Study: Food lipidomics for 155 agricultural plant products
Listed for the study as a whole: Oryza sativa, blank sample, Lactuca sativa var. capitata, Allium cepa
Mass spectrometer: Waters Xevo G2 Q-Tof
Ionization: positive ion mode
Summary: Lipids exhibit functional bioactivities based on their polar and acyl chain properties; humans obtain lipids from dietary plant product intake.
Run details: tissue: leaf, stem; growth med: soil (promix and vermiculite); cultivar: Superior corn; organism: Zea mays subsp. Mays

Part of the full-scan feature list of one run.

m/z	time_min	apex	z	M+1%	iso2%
188.962	12.24	1.9e3	-	-	-
190.953	12.24	1.3e3	-	-	-
822.756	12.24	1.0e3	-	-	-
877.789	12.24	6.0e2	-	-	-
205.088	12.24	5.6e2	-	-	-
517.295	12.25	1.8e3	1	28	-
428.381	12.25	8.0e2	-	-	-
850.769	12.25	5.9e2	-	-	-
229.198	12.25	5.0e2	-	-	-
207.161	12.25	4.7e2	-	-	-
714.505	12.25	1.3e3	-	-	-
267.154	12.25	6.8e2	-	-	-
241.701	12.25	5.7e2	-	-	-
695.463	12.25	5.5e2	-	-	-
808.721	12.25	7.6e2	-	-	-
865.797	12.25	5.3e2	-	-	-
309.229	12.25	5.0e2	-	-	-
103.114	12.26	7.5e2	-	-	-
691.507	12.26	4.9e2	-	-	-
167.035	12.26	9.5e2	-	-	-
848.762	12.26	6.5e2	-	-	-
837.763	12.27	1.0e3	-	-	-
114.090	12.27	9.7e2	-	-	-
808.737	12.27	8.5e2	1	58	-
444.407	12.27	6.8e2	-	-	-
241.202	12.27	1.9e3	-	-	-
167.029	12.28	8.1e2	-	-	-
782.718	12.28	7.0e2	-	-	-
428.374	12.28	6.1e2	-	-	-
119.094	12.28	5.1e2	-	-	-
156.113	12.28	4.8e2	-	-	-
139.048	12.29	1.1e3	-	-	-
695.450	12.29	8.4e2	-	-	-
399.345	12.29	1.5e3	-	-	-
114.095	12.29	9.4e2	-	-	-
820.735	12.29	5.9e2	-	-	-
199.175	12.29	5.5e2	-	-	-
822.742	12.29	1.2e3	-	-	-
139.054	12.29	6.0e2	-	-	-
171.130	12.29	5.9e2	-	-	-
164.956	12.29	4.9e2	-	-	-
824.770	12.30	7.8e2	-	-	-
393.283	12.30	6.2e2	-	-	-
235.177	12.30	5.4e2	-	-	-
688.492	12.30	5.0e2	-	-	-
689.483	12.30	6.0e2	-	-	-
102.093	12.30	5.8e2	-	-	-
444.396	12.31	9.4e2	-	-	-
795.733	12.31	6.2e2	-	-	-
838.792	12.31	5.8e2	-	-	-
205.085	12.31	5.4e2	-	-	-
338.334	12.31	1.3e3	-	-	-
850.781	12.31	7.2e2	-	-	-
848.774	12.31	7.1e2	-	-	-
797.730	12.31	6.3e2	-	-	-
518.303	12.31	6.1e2	-	-	-
128.110	12.31	5.5e2	-	-	-
279.163	12.32	1.3e3	-	-	-
835.751	12.32	6.8e2	-	-	-
780.700	12.32	4.9e2	-	-	-
188.959	12.32	1.8e3	-	-	-
420.319	12.32	1.6e3	-	-	-
371.318	12.32	1.0e3	-	-	-
163.135	12.32	5.5e2	-	-	-
692.505	12.32	5.2e2	-	-	-
820.755	12.32	4.9e2	-	-	-
428.389	12.33	7.6e2	-	-	-
876.798	12.33	5.7e2	-	-	-
171.150	12.33	1.4e3	-	-	-
421.321	12.33	8.4e2	-	-	-
235.181	12.33	6.7e2	-	-	-
195.123	12.33	5.8e2	-	-	-
251.185	12.33	2.0e3	-	-	-
226.182	12.33	8.7e2	-	-	-
237.172	12.33	6.6e2	-	-	-
822.758	12.34	1.1e3	1	54	-
413.261	12.34	7.4e2	-	-	-
795.702	12.34	9.1e2	-	-	-
836.756	12.34	7.7e2	-	-	-
797.745	12.34	7.3e2	-	-	-
783.728	12.34	6.6e2	-	-	-
716.530	12.34	5.7e2	-	-	-
504.323	12.34	5.6e2	-	-	-
279.157	12.35	1.9e3	-	-	-
444.407	12.35	9.7e2	-	-	-
129.106	12.35	9.6e2	-	-	-
449.353	12.35	6.8e2	-	-	-
950.913	12.35	5.3e2	-	-	-
766.688	12.35	4.9e2	-	-	-
237.167	12.35	6.3e2	-	-	-
309.221	12.35	5.5e2	-	-	-
517.289	12.36	1.6e3	-	-	-
371.313	12.36	8.0e2	-	-	-
477.369	12.36	5.7e2	-	-	-
267.147	12.36	1.4e3	-	-	-
690.501	12.36	1.1e3	-	-	-
171.145	12.36	8.7e2	-	-	-
695.465	12.36	8.6e2	-	-	-
688.486	12.36	7.3e2	-	-	-
416.370	12.36	5.7e2	-	-	-
848.788	12.36	4.8e2	-	-	-
715.531	12.36	4.7e2	-	-	-
795.724	12.36	9.0e2	-	-	-
199.162	12.36	7.1e2	-	-	-
849.757	12.36	6.4e2	-	-	-
195.127	12.36	5.8e2	-	-	-
139.050	12.37	9.1e2	-	-	-
428.383	12.37	7.4e2	-	-	-
130.052	12.37	6.6e2	-	-	-
422.334	12.37	4.7e2	-	-	-
782.700	12.37	1.1e3	-	-	-
824.770	12.37	9.4e2	-	-	-
449.335	12.37	6.2e2	-	-	-
838.787	12.37	5.8e2	-	-	-
199.172	12.38	6.1e2	-	-	-
312.361	12.38	5.9e2	-	-	-
862.783	12.38	5.9e2	-	-	-
691.499	12.38	5.4e2	-	-	-
797.733	12.38	5.1e2	-	-	-
188.954	12.38	1.7e3	-	-	-
811.751	12.38	6.0e2	-	-	-
226.180	12.38	5.0e2	-	-	-
504.324	12.39	4.7e2	-	-	-
876.791	12.39	5.6e2	-	-	-
399.345	12.40	1.4e3	-	-	-
810.750	12.40	1.0e3	-	-	-
836.766	12.40	7.3e2	-	-	-
837.769	12.40	7.3e2	-	-	-
119.088	12.40	4.8e2	-	-	-
794.721	12.40	9.3e2	-	-	-
293.176	12.40	4.7e2	-	-	-
129.103	12.41	1.7e3	-	-	-
420.323	12.41	1.2e3	-	-	-
171.149	12.41	1.2e3	-	-	-
782.709	12.41	6.5e2	-	-	-
520.305	12.41	6.2e2	-	-	-
485.423	12.41	5.5e2	-	-	-
713.494	12.41	4.8e2	-	-	-
338.343	12.42	1.2e3	-	-	-
520.290	12.42	9.1e2	-	-	-
117.093	12.42	8.3e2	-	-	-
852.794	12.42	6.0e2	-	-	-
207.158	12.42	5.8e2	-	-	-
822.744	12.43	1.5e3	1	31	65
229.202	12.43	6.6e2	-	-	-
111.092	12.43	5.1e2	-	-	-
714.493	12.43	1.6e3	1	25	-
267.144	12.43	1.0e3	-	-	-
811.751	12.43	8.9e2	-	-	-
179.071	12.43	7.1e2	-	-	-
768.702	12.43	6.2e2	-	-	-
399.333	12.44	8.5e2	-	-	-
119.087	12.44	5.6e2	-	-	-
838.780	12.44	5.3e2	-	-	-
848.762	12.44	6.6e2	-	-	-
794.695	12.44	5.3e2	-	-	-
157.091	12.44	5.1e2	-	-	-
420.317	12.44	1.5e3	-	-	-
371.317	12.45	7.6e2	-	-	-
413.256	12.45	5.7e2	-	-	-
809.738	12.45	5.3e2	-	-	-
851.787	12.45	4.7e2	-	-	-
433.332	12.45	5.6e2	-	-	-
420.323	12.46	1.7e3	-	-	-
690.507	12.46	1.1e3	-	-	-
517.316	12.46	7.1e2	-	-	-
795.700	12.46	6.5e2	-	-	-
107.071	12.46	5.7e2	-	-	-
876.805	12.46	8.4e2	-	-	-
279.154	12.47	9.5e2	-	-	-
714.511	12.47	1.4e3	-	-	-
399.349	12.47	1.2e3	-	-	-
449.340	12.47	8.6e2	-	-	-
797.745	12.47	8.0e2	-	-	-
393.293	12.47	7.5e2	-	-	-
820.723	12.47	6.8e2	-	-	-
241.705	12.47	5.2e2	-	-	-
199.168	12.47	4.9e2	-	-	-
195.123	12.48	1.0e3	-	-	-
114.090	12.48	8.7e2	-	-	-
444.404	12.48	8.1e2	-	-	-
226.182	12.48	6.3e2	-	-	-
780.710	12.48	5.6e2	-	-	-
167.034	12.48	5.0e2	-	-	-
517.294	12.48	1.4e3	-	-	-
820.733	12.48	8.0e2	-	-	-
834.744	12.48	5.6e2	-	-	-
280.168	12.48	5.4e2	-	-	-
691.516	12.48	5.0e2	-	-	-
715.512	12.49	6.4e2	-	-	-
849.757	12.49	6.3e2	-	-	-
171.134	12.49	5.3e2	-	-	-
241.203	12.50	1.7e3	-	-	-
135.105	12.50	4.7e2	-	-	-
782.719	12.50	8.7e2	-	-	-
111.093	12.50	5.6e2	-	-	-
190.966	12.50	5.3e2	-	-	-
102.095	12.51	5.9e2	-	-	-
193.144	12.51	1.1e3	-	-	-
821.736	12.51	7.1e2	-	-	-
119.090	12.51	5.9e2	-	-	-
822.753	12.52	1.5e3	1	46	-
228.203	12.52	1.2e3	-	-	-
193.148	12.52	9.9e2	-	-	-
836.761	12.52	6.4e2	-	-	-
190.958	12.52	1.8e3	-	-	-
849.771	12.52	4.9e2	-	-	-
114.092	12.52	9.1e2	-	-	-
810.754	12.52	8.5e2	-	-	-
444.399	12.52	7.5e2	-	-	-
850.770	12.52	6.8e2	-	-	-
695.464	12.52	5.2e2	-	-	-
103.112	12.53	1.2e3	-	-	-
809.756	12.53	5.8e2	-	-	-
199.172	12.53	5.6e2	-	-	-
251.184	12.53	1.5e3	-	-	-
267.145	12.53	1.1e3	-	-	-
780.726	12.53	7.7e2	-	-	-
241.704	12.53	5.2e2	-	-	-
420.321	12.54	1.3e3	1	33	-
444.407	12.54	7.0e2	-	-	-
796.704	12.54	5.8e2	-	-	-
167.032	12.54	5.2e2	-	-	-
450.343	12.54	5.0e2	-	-	-
279.159	12.54	1.5e3	-	-	-
517.289	12.54	1.4e3	-	-	-
794.708	12.54	1.2e3	-	-	-
103.115	12.54	8.6e2	-	-	-
691.504	12.54	6.0e2	-	-	-
811.756	12.54	4.7e2	-	-	-
810.742	12.55	9.8e2	-	-	-
822.745	12.55	8.7e2	-	-	-
518.298	12.55	7.8e2	-	-	-
428.383	12.55	6.5e2	-	-	-
824.773	12.56	9.9e2	-	-	-
797.736	12.56	7.0e2	-	-	-
715.501	12.56	5.4e2	-	-	-
179.072	12.56	4.8e2	-	-	-
519.292	12.57	1.4e3	-	-	-
688.482	12.57	7.5e2	-	-	-
795.740	12.57	6.1e2	-	-	-
836.733	12.57	1.0e3	-	-	-
766.671	12.57	9.2e2	-	-	-
226.178	12.57	7.8e2	-	-	-
823.753	12.57	7.0e2	-	-	-
820.716	12.57	4.7e2	-	-	-
413.266	12.57	8.9e2	-	-	-
795.763	12.57	6.9e2	-	-	-
824.752	12.57	6.6e2	-	-	-
409.382	12.57	6.1e2	-	-	-
851.777	12.57	5.9e2	-	-	-
780.697	12.57	5.7e2	-	-	-
235.170	12.58	8.8e2	-	-	-
714.484	12.58	8.7e2	-	-	-
167.082	12.58	6.9e2	-	-	-
716.520	12.58	6.8e2	-	-	-
205.085	12.58	5.3e2	-	-	-
312.363	12.58	4.8e2	-	-	-
371.318	12.58	1.0e3	-	-	-
428.375	12.58	8.6e2	-	-	-
449.341	12.58	6.5e2	-	-	-
517.298	12.59	1.1e3	-	-	-
199.172	12.59	7.5e2	-	-	-
865.798	12.59	5.6e2	-	-	-
834.751	12.59	4.8e2	-	-	-
796.736	12.59	1.1e3	-	-	-
810.759	12.59	6.9e2	-	-	-
825.770	12.59	6.8e2	-	-	-
689.488	12.59	6.3e2	-	-	-
450.363	12.59	5.5e2	-	-	-
822.752	12.60	1.3e3	-	-	-
836.757	12.60	9.5e2	-	-	-
193.154	12.60	5.9e2	-	-	-
135.100	12.60	5.2e2	-	-	-
338.342	12.60	7.6e2	-	-	-
520.295	12.60	6.4e2	-	-	-
244.189	12.60	5.4e2	-	-	-
177.052	12.60	5.1e2	-	-	-
251.186	12.61	1.5e3	-	-	-
766.699	12.61	5.6e2	-	-	-
151.094	12.61	1.1e3	-	-	-
767.685	12.61	8.3e2	-	-	-
441.303	12.61	7.0e2	-	-	-
821.741	12.61	4.7e2	-	-	-
795.751	12.61	4.7e2	-	-	-
384.340	12.61	4.7e2	-	-	-
111.092	12.61	7.5e2	-	-	-
780.704	12.61	6.8e2	-	-	-
409.388	12.61	5.2e2	-	-	-
768.708	12.62	7.6e2	-	-	-
151.097	12.62	7.3e2	-	-	-
311.166	12.62	6.6e2	-	-	-
444.401	12.62	7.6e2	-	-	-
340.392	12.62	6.0e2	-	-	-
371.311	12.63	7.9e2	-	-	-
167.034	12.63	6.0e2	-	-	-
848.782	12.63	5.1e2	-	-	-
864.797	12.63	4.8e2	-	-	-
824.772	12.63	6.9e2	-	-	-
808.727	12.63	6.8e2	-	-	-
241.706	12.63	5.6e2	-	-	-
794.721	12.64	7.1e2	-	-	-
690.499	12.64	1.4e3	-	-	-
852.787	12.64	5.8e2	-	-	-
719.443	12.64	5.2e2	-	-	-
188.958	12.65	1.9e3	-	-	-
797.734	12.65	5.1e2	-	-	-
716.535	12.65	6.6e2	-	-	-
836.798	12.65	5.5e2	-	-	-
179.067	12.65	5.3e2	-	-	-
420.315	12.65	1.3e3	-	-	-
712.492	12.65	5.8e2	-	-	-
838.770	12.65	4.7e2	-	-	-
193.144	12.66	9.0e2	-	-	-
309.227	12.66	5.3e2	-	-	-
413.267	12.67	1.0e3	-	-	-
156.115	12.67	7.0e2	-	-	-
241.700	12.67	5.3e2	-	-	-
309.224	12.68	5.8e2	-	-	-
839.773	12.68	4.8e2	-	-	-
167.086	12.68	7.4e2	-	-	-
139.046	12.69	1.0e3	-	-	-
102.093	12.69	6.6e2	-	-	-
182.190	12.69	6.6e2	-	-	-
151.095	12.69	6.4e2	-	-	-
188.957	12.69	1.6e3	-	-	-
427.376	12.69	1.3e3	1	28	-
690.507	12.69	1.2e3	-	-	-
836.762	12.69	4.6e2	-	-	-
688.486	12.70	8.4e2	-	-	-
519.300	12.70	1.3e3	-	-	-
717.441	12.70	5.3e2	-	-	-
822.763	12.70	4.8e2	-	-	-
139.050	12.71	1.2e3	-	-	-
171.130	12.71	5.0e2	-	-	-
251.184	12.72	1.8e3	-	-	-
413.261	12.72	7.3e2	-	-	-
171.150	12.72	1.3e3	-	-	-
517.295	12.72	9.7e2	-	-	-
810.740	12.72	4.6e2	-	-	-
714.505	12.73	1.5e3	1	38	-
193.141	12.73	8.1e2	-	-	-
421.320	12.73	6.5e2	-	-	-
251.189	12.74	1.2e3	-	-	-
449.344	12.74	5.8e2	-	-	-
689.503	12.74	6.4e2	-	-	-
441.300	12.75	8.9e2	-	-	-
444.404	12.75	5.6e2	-	-	-
427.382	12.76	9.0e2	-	-	-
293.192	12.76	4.8e2	-	-	-
198.159	12.76	4.7e2	-	-	-
371.317	12.77	6.0e2	-	-	-
171.123	12.77	5.3e2	-	-	-
712.503	12.78	5.4e2	-	-	-
114.092	12.78	8.8e2	-	-	-
688.485	12.79	8.0e2	-	-	-
712.488	12.79	6.0e2	-	-	-
102.092	12.79	5.9e2	-	-	-
149.026	12.79	6.2e2	-	-	-
718.449	12.79	5.7e2	-	-	-
517.301	12.79	4.6e2	-	-	-
149.022	12.79	1.3e3	-	-	-
171.151	12.79	1.0e3	-	-	-
719.481	12.79	5.4e2	-	-	-
157.098	12.80	7.8e2	-	-	-
182.189	12.80	4.7e2	-	-	-
241.203	12.80	1.3e3	-	-	-
226.175	12.80	5.8e2	-	-	-
188.958	12.81	1.9e3	-	-	-
251.183	12.81	9.9e2	-	-	-
267.145	12.81	8.1e2	-	-	-
241.700	12.81	5.1e2	-	-	-
193.146	12.82	7.7e2	-	-	-
195.124	12.82	5.1e2	-	-	-
715.516	12.83	4.8e2	-	-	-
151.098	12.83	7.6e2	-	-	-
690.507	12.85	1.6e3	-	-	-
235.172	12.85	5.1e2	-	-	-
114.094	12.85	7.3e2	-	-	-
715.502	12.86	4.8e2	-	-	-
241.206	12.87	1.3e3	-	-	-
193.142	12.87	9.0e2	-	-	-
714.513	12.88	1.0e3	-	-	-
688.493	12.88	8.1e2	-	-	-
413.266	12.89	1.0e3	-	-	-
133.098	12.89	6.3e2	-	-	-
156.077	12.91	9.0e2	-	-	-
119.091	12.92	9.0e2	-	-	-
689.495	12.93	8.4e2	-	-	-
116.071	12.93	6.1e2	-	-	-
139.043	12.94	1.1e3	-	-	-
129.100	12.95	8.8e2	-	-	-
135.101	12.96	5.0e2	-	-	-
114.092	12.98	9.2e2	-	-	-
714.499	12.98	6.6e2	-	-	-
205.074	12.98	5.1e2	-	-	-
190.957	13.00	2.1e3	-	-	-
186.042	13.00	6.8e2	-	-	-
251.187	13.01	7.7e2	-	-	-
207.161	13.01	4.9e2	-	-	-
